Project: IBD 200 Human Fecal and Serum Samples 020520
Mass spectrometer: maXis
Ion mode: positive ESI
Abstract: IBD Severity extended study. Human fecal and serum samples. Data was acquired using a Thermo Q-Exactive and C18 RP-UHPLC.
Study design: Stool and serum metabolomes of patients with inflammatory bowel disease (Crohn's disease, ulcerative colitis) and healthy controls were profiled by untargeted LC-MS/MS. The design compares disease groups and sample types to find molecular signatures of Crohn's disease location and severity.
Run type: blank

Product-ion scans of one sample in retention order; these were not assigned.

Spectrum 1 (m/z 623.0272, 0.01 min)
(289.944 4), (331.956 7), (351.962 5), (393.970 14), (395.970 4), (413.978 11), (415.972 9), (455.989 13), (457.986 4), (475.995 14), (477.992 32), (540.006 82), (541.010 8), (558.018 27), (623.032 100)

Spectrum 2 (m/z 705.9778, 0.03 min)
(84.082 15), (84.960 9), (86.097 10), (582.017 7), (602.024 46), (603.032 7), (622.026 5), (644.010 100), (645.018 17), (685.971 10), (705.983 72)

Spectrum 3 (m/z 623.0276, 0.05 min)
(331.955 6), (351.960 6), (393.970 15), (413.977 9), (415.971 10), (455.988 14), (457.985 5), (475.995 13), (477.989 26), (540.006 82), (541.010 10), (558.017 25), (559.018 4), (623.032 100)

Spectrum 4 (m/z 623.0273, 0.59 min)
(289.944 6), (331.952 7), (351.959 5), (393.971 17), (413.976 11), (415.972 15), (455.988 16), (457.985 6), (475.996 16), (477.990 36), (540.007 100), (541.009 10), (558.016 32), (623.032 96)

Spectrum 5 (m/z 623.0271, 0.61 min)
(289.943 4), (331.954 7), (351.960 5), (393.972 15), (413.976 9), (415.972 9), (455.986 14), (457.981 5), (475.995 13), (477.989 28), (540.006 85), (541.012 10), (558.017 27), (559.020 4), (623.032 100)

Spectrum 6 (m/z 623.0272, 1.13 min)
(289.944 4), (331.956 4), (351.960 4), (393.970 13), (413.978 10), (415.973 8), (455.989 11), (457.984 4), (475.994 16), (477.989 26), (540.006 73), (541.010 9), (558.016 24), (623.031 100)

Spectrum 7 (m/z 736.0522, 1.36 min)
(115.037 37), (131.003 5), (540.741 5), (622.034 7), (644.009 100), (645.016 33)

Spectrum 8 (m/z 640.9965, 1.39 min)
(196.508 35), (541.942 32), (602.022 100), (622.032 38)

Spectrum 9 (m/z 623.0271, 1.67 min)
(289.944 4), (290.925 4), (331.953 8), (351.961 5), (393.969 13), (413.978 8), (415.971 9), (455.987 14), (457.985 5), (475.995 15), (477.991 28), (540.006 82), (541.007 8), (558.017 25), (623.032 100)

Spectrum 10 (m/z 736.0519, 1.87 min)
(115.035 21), (622.032 7), (644.012 100), (645.021 17)

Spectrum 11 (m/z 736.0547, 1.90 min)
(115.038 18), (644.010 100), (645.018 15)

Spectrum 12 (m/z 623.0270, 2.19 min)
(269.937 4), (289.943 4), (331.957 7), (351.959 5), (393.969 15), (413.977 8), (415.973 8), (455.987 10), (457.984 5), (475.994 16), (477.990 30), (478.986 4), (540.006 76), (541.010 8), (558.017 24), (623.031 100)
